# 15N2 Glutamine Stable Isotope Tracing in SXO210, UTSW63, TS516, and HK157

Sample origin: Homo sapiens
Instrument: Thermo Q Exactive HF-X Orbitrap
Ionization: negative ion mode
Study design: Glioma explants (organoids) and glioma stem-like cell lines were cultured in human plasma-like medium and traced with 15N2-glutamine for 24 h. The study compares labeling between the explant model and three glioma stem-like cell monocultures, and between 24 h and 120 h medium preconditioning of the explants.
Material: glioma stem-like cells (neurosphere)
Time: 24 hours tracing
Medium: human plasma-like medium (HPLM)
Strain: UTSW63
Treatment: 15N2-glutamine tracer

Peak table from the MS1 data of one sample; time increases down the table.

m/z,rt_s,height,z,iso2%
168.993,260,4.7e4,-,-
174.964,260,4.2e4,-,-
156.955,261,9.0e4,-,-
159.066,261,5.4e4,-,-
224.013,261,3.8e4,-,-
385.111,262,4.8e4,-,-
146.046,264,9.6e4,-,-
80.965,264,7.1e4,-,-
158.082,264,5.3e4,-,-
139.975,264,5.2e4,-,-
122.967,264,4.2e4,-,-
133.991,265,6.6e5,-,-
482.254,265,1.2e5,2,-
483.262,265,9.7e4,2,-
137.996,265,6.9e4,-,-
823.440,265,6.1e4,-,-
238.900,265,4.7e4,-,-
877.992,265,4.5e4,-,-
230.913,266,4.2e4,-,-
212.874,266,3.9e4,-,-
254.874,266,3.9e4,-,-
134.047,268,3.0e5,-,-
152.017,269,1.3e5,-,-
822.437,269,8.8e4,-,-
185.014,269,4.4e4,-,-
184.984,269,4.1e4,-,-
223.029,269,4.0e4,-,-
167.009,271,8.5e4,-,-
168.050,271,5.2e4,-,-
74.962,271,4.9e4,-,-
141.020,271,4.5e4,-,-
208.095,272,1.2e5,-,-
188.939,272,7.1e4,-,-
326.110,272,5.2e4,-,-
178.072,272,4.8e4,-,-
169.029,273,1.0e5,-,-
196.900,273,6.6e4,-,-
101.079,273,5.7e4,-,-
168.993,273,5.7e4,-,-
224.069,273,4.4e4,-,-
384.986,273,4.3e4,-,-
239.059,273,4.2e4,-,-
146.028,274,7.3e5,1,4
168.010,274,9.0e4,-,-
203.986,274,7.8e4,-,-
244.005,274,4.2e4,-,-
242.985,275,1.4e5,-,-
231.005,275,1.4e5,-,-
212.016,275,8.7e4,-,-
822.937,275,8.5e4,-,-
228.031,275,7.6e4,-,-
303.027,276,4.2e4,-,-
146.024,276,3.9e4,-,-
85.029,278,5.5e5,-,-
160.949,279,5.7e4,-,-
203.049,279,4.1e4,-,-
274.166,280,4.6e4,-,-
136.991,281,1.7e5,-,-
166.054,282,8.9e5,-,-
120.066,282,8.0e4,-,-
126.010,282,3.9e4,-,-
93.046,283,4.5e4,-,-
148.061,285,5.4e5,-,-
137.035,285,2.5e5,-,-
79.957,285,6.0e4,-,-
101.042,285,5.2e4,-,-
218.085,285,4.6e4,-,-
305.078,286,2.8e5,1,-
260.093,286,1.2e5,-,-
168.987,286,1.2e5,-,-
318.078,286,7.9e4,-,-
463.191,286,5.4e4,-,-
278.060,287,1.7e5,-,-
294.034,287,5.7e4,-,-
320.057,287,5.5e4,-,-
147.066,287,5.1e4,-,-
382.032,287,4.9e4,-,-
342.039,287,4.9e4,-,-
302.104,288,1.5e5,-,-
321.052,288,1.0e5,-,-
212.027,288,6.7e4,-,-
304.083,288,6.1e4,-,-
280.057,288,4.6e4,-,-
220.164,288,4.3e4,-,-
151.061,289,1.6e5,-,-
208.065,289,1.1e5,-,-
79.957,289,4.5e4,-,-
243.135,290,5.9e4,-,-
244.982,290,4.8e4,-,-
169.098,292,1.6e5,-,-
166.018,292,1.4e5,-,-
213.018,292,1.3e5,-,-
111.020,293,4.4e5,-,-
112.040,293,3.1e5,-,-
279.039,293,2.5e5,-,-
244.059,293,2.3e5,-,-
306.058,293,1.3e5,-,-
325.065,293,8.6e4,-,-
140.985,293,7.6e4,-,-
281.036,293,7.4e4,-,-
251.078,293,5.0e4,-,-
347.047,293,4.8e4,-,-
292.917,293,4.6e4,-,-
363.021,293,3.9e4,-,-
110.024,294,1.0e5,-,-
139.051,294,8.6e4,-,-
224.028,294,6.0e4,-,-
303.083,294,5.3e4,-,-
270.935,295,9.8e4,-,-
119.037,295,5.0e4,-,-
204.913,296,3.1e5,-,-
260.879,296,1.0e5,-,-
162.960,296,9.9e4,-,-
152.010,296,4.8e4,-,-
109.040,296,4.1e4,-,-
270.101,297,3.7e5,-,-
244.905,297,1.0e5,-,-
212.080,297,6.8e4,-,-
269.248,297,4.3e4,-,-
94.998,297,4.1e4,-,-
276.853,297,3.9e4,-,-
72.993,299,5.9e5,-,-
82.954,299,3.9e5,-,-
110.975,299,2.4e5,-,-
100.022,299,1.4e5,-,-
144.012,299,1.1e5,-,-
167.931,299,8.1e4,-,-
164.978,299,5.8e4,-,-
228.931,299,5.7e4,-,-
243.160,299,4.4e4,-,-
408.854,299,4.1e4,-,-
135.031,300,4.8e5,1,-
84.951,300,1.0e5,-,-
125.025,300,5.9e4,-,-
326.851,300,5.1e4,-,-
157.013,300,4.7e4,-,-
141.048,301,7.5e4,-,-
169.031,301,6.4e4,-,-
165.076,301,6.1e4,-,-
212.016,302,8.6e4,-,-
220.887,303,2.5e5,-,-
310.877,303,4.2e4,-,-
191.082,305,4.2e4,-,-
220.990,305,4.1e4,-,-
140.985,306,1.2e5,-,-
160.015,306,8.4e4,-,-
178.934,306,5.2e4,-,-
214.939,307,1.1e5,-,-
180.952,307,1.1e5,-,-
103.040,308,3.5e5,-,-
121.031,308,2.4e5,-,-
115.040,309,4.0e5,-,-
141.047,309,1.2e5,-,-
132.946,309,4.5e4,-,-
212.987,309,3.9e4,-,-
156.955,310,4.6e4,-,-
286.916,312,2.1e5,-,-
326.908,312,7.2e4,-,-
239.113,312,6.7e4,-,-
100.985,312,6.5e4,-,-
212.027,312,6.0e4,-,-
158.970,313,6.7e4,-,-
83.025,313,4.7e4,-,-
278.903,313,4.4e4,-,-
270.942,314,9.8e4,-,-
167.057,315,5.5e4,-,-
139.051,315,4.9e4,-,-
128.010,316,4.6e5,-,-
172.098,317,1.9e5,-,-
112.040,317,1.1e5,-,-
190.993,317,8.0e4,-,-
230.928,317,4.7e4,-,-
236.861,317,4.7e4,-,-
342.882,319,9.0e4,-,-
169.011,319,8.7e4,-,-
212.080,319,7.8e4,-,-
169.031,319,7.3e4,-,-
206.967,319,6.5e4,-,-
246.903,319,4.4e4,-,-
73.041,319,4.2e4,-,-
101.080,319,4.1e4,-,-
172.958,321,8.6e5,-,-
358.856,321,4.3e4,-,-
248.057,322,8.9e4,-,-
352.945,322,4.2e4,-,-
166.054,323,7.8e5,-,-
118.969,323,9.1e4,-,-
318.864,323,8.0e4,-,-
116.972,324,2.4e5,-,-
222.936,324,4.9e4,-,-
190.037,324,4.5e4,-,-
157.027,324,4.2e4,-,-
254.961,326,1.5e5,-,-
368.919,326,8.9e4,-,-
271.105,326,4.6e4,-,-
220.944,327,4.1e5,-,-
286.973,327,1.2e5,-,-
141.012,327,9.2e4,-,-
424.886,327,4.5e4,-,-
302.890,328,1.7e5,-,-
